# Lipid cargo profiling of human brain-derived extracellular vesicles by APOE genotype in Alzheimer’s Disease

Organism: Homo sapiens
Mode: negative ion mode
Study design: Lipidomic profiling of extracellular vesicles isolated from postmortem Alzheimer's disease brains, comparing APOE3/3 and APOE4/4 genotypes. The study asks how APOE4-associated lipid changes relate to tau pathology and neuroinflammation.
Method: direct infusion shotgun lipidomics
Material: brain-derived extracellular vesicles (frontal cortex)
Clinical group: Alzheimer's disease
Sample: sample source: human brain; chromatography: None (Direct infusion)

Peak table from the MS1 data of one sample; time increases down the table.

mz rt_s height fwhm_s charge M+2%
809.315 30 5.5e4 4 - -
558.595 30 5.2e4 7 - -
838.395 30 4.9e4 4 - -
930.638 30 3.8e4 5 - -
714.501 30 7.5e4 26 - -
551.957 30 7.5e4 20 - -
700.502 30 6.8e4 38 - -
819.520 30 6.6e4 44 - -
710.473 30 6.0e4 18 - -
803.527 30 5.7e4 42 - -
705.437 30 5.7e4 13 - -
584.301 30 5.6e4 7 - -
850.646 30 5.5e4 16 - -
915.645 30 5.3e4 8 - -
654.364 30 5.2e4 5 - -
804.541 30 5.1e4 6 - -
783.539 30 5.0e4 7 - -
593.956 30 5.0e4 4 - -
763.527 30 4.9e4 3 - -
854.523 31 7.7e4 41 - -
826.562 31 6.6e4 4 - -
800.509 31 6.3e4 13 - -
736.407 31 6.2e4 41 - -
620.359 31 6.0e4 3 - -
818.550 31 5.6e4 14 - -
992.926 31 5.4e4 21 - -
648.353 31 5.0e4 14 - -
680.959 31 4.8e4 4 - -
927.510 31 4.7e4 5 - -
624.354 31 4.7e4 8 - -
940.832 31 4.4e4 20 - -
852.540 31 4.1e4 6 - -
578.348 31 4.0e4 5 - -
594.380 31 5.9e4 16 - -
782.499 31 4.8e4 3 - -
894.627 32 6.0e4 21 - -
710.974 32 5.5e4 16 - -
734.944 33 4.9e4 10 - -
740.013 33 4.6e4 3 - -
656.513 33 5.1e4 5 - -
632.205 33 4.3e4 4 - -
609.360 34 4.9e4 12 - -
795.599 34 4.1e4 5 - -
851.566 35 7.9e4 40 - -
811.570 35 5.9e4 18 - -
729.565 35 5.2e4 3 - -
793.560 35 5.0e4 10 - -
715.005 35 4.6e4 8 - -
742.499 35 4.1e4 6 - -
606.380 35 4.0e4 4 - -
674.952 35 3.7e4 4 - -
699.291 35 3.3e4 5 - -
769.505 35 6.5e4 41 - -
675.943 35 6.3e4 14 - -
868.537 35 5.4e4 15 - -
807.504 35 4.8e4 7 - -
973.841 35 4.4e4 5 - -
562.316 35 4.4e4 11 - -
955.542 35 4.4e4 6 - -
589.499 35 4.0e4 9 - -
682.396 35 3.7e4 3 - -
735.481 36 5.0e4 6 - -
867.523 36 4.5e4 15 - -
912.571 36 4.0e4 4 - -
838.525 36 3.9e4 4 - -
749.998 36 3.7e4 6 - -
877.629 36 4.5e4 5 - -
817.937 36 4.2e4 5 - -
699.480 36 4.0e4 6 - -
819.494 37 5.8e4 29 - -
826.562 37 5.8e4 8 - -
783.539 37 4.2e4 7 - -
659.244 37 3.8e4 7 - -
822.636 37 3.7e4 8 - -
914.542 37 3.6e4 4 - -
935.671 37 3.4e4 7 - -
886.511 37 4.6e4 7 - -
798.532 38 7.4e4 38 - -
875.931 38 7.0e4 20 - -
619.919 38 6.2e4 21 - -
567.951 38 5.9e4 26 - -
734.263 38 5.8e4 3 - -
659.540 38 5.1e4 11 - -
804.541 38 4.6e4 5 - -
914.506 38 4.5e4 12 - -
868.608 38 4.2e4 9 - -
701.948 38 4.0e4 5 - -
773.555 38 3.5e4 3 - -
580.364 38 3.5e4 4 - -
668.380 38 5.2e4 8 - -
887.851 38 4.8e4 6 - -
625.946 38 3.8e4 6 - -
782.499 38 3.7e4 4 - -
870.516 39 5.6e4 4 - -
725.478 39 5.6e4 10 - -
763.513 39 5.5e4 4 - -
608.322 39 5.0e4 13 - -
740.013 39 4.8e4 3 - -
927.510 39 4.4e4 3 - -
947.515 39 4.2e4 4 - -
654.364 39 4.2e4 19 - -
915.645 39 4.2e4 5 - -
846.531 39 4.1e4 9 - -
857.542 39 3.8e4 3 - -
627.533 39 4.8e4 9 - -
705.437 39 4.2e4 7 - -
631.509 39 4.1e4 12 - -
841.538 40 4.4e4 7 - -
842.629 41 3.7e4 4 - -
781.540 41 3.6e4 3 - -
845.632 41 3.2e4 5 - -
593.956 42 5.6e4 10 - -
780.571 42 5.6e4 6 - -
750.938 42 4.8e4 9 - -
858.931 44 7.4e4 4 1 -
925.928 44 7.2e4 25 - -
936.941 44 7.2e4 2 - -
870.950 44 6.0e4 4 - -
800.936 44 5.0e4 8 - -
674.369 44 5.0e4 6 - -
749.999 44 4.9e4 6 - -
664.349 44 4.8e4 19 - -
827.522 44 4.6e4 14 - -
861.664 44 4.5e4 21 - -
656.513 44 4.4e4 3 - -
701.496 44 4.4e4 6 - -
574.146 45 2.7e4 5 - -
740.013 46 6.0e4 6 - -
918.666 46 5.5e4 12 - -
575.958 46 5.0e4 7 - -
773.555 46 3.4e4 8 - -
705.437 46 3.2e4 2 - -
838.526 46 2.6e4 4 - -
809.940 47 7.8e4 30 - -
594.381 47 7.5e4 13 - -
574.958 47 6.8e4 10 - -
870.517 47 6.7e4 6 - -
630.962 47 6.5e4 5 - -
674.953 47 6.2e4 8 - -
625.957 47 5.6e4 9 - -
678.400 47 5.2e4 3 - -
808.932 47 4.9e4 2 - -
708.948 47 4.7e4 4 - -
779.544 47 4.6e4 3 - -
680.959 47 4.5e4 12 - -
590.953 47 4.0e4 5 - -
813.586 47 3.1e4 6 - -
745.505 49 6.2e4 13 - -
717.528 49 6.2e4 12 - -
902.607 49 6.0e4 5 - -
975.925 49 5.6e4 12 - -
742.335 49 5.2e4 12 - -
584.519 49 5.2e4 10 - -
892.647 49 5.2e4 14 - -
795.599 49 5.0e4 13 - -
660.555 49 4.8e4 18 - -
845.612 49 4.7e4 4 - -
807.504 49 4.3e4 12 - -
828.577 49 4.3e4 5 - -
780.534 49 4.3e4 12 - -
589.499 49 4.2e4 12 - -
735.523 49 4.2e4 4 - -
799.567 49 3.8e4 4 - -
915.646 49 3.5e4 3 - -
678.364 49 3.3e4 5 - -
656.512 49 3.1e4 3 - -
850.647 50 4.3e4 13 - -
818.550 50 3.7e4 12 - -
778.519 50 4.7e4 15 - -
867.523 50 3.9e4 7 - -
624.955 51 7.7e4 14 - -
651.951 51 7.6e4 21 - -
958.925 51 6.9e4 5 - -
798.554 51 6.8e4 8 - -
568.958 51 6.6e4 5 - -
784.941 51 6.1e4 8 - -
817.937 51 5.8e4 4 - -
804.541 51 5.6e4 7 - -
867.934 51 5.2e4 9 - -
826.559 51 4.9e4 15 - -
916.523 51 4.6e4 10 - -
783.539 51 4.3e4 5 - -
751.945 51 3.9e4 9 - -
602.531 51 3.8e4 12 - -
838.525 51 3.7e4 6 - -
835.629 51 7.1e4 11 - -
859.530 51 6.5e4 8 - -
942.928 51 5.7e4 4 - -
580.965 51 5.4e4 14 - -
894.627 51 5.4e4 12 - -
765.529 51 4.7e4 13 - -
898.547 51 4.5e4 10 - -
950.535 51 4.3e4 9 - -
558.595 51 4.1e4 21 - -
701.948 51 4.1e4 4 - -
981.558 51 4.0e4 5 - -
823.567 51 3.9e4 11 - -
622.374 51 3.7e4 7 - -
873.681 51 3.4e4 4 - -
799.534 51 3.3e4 4 - -
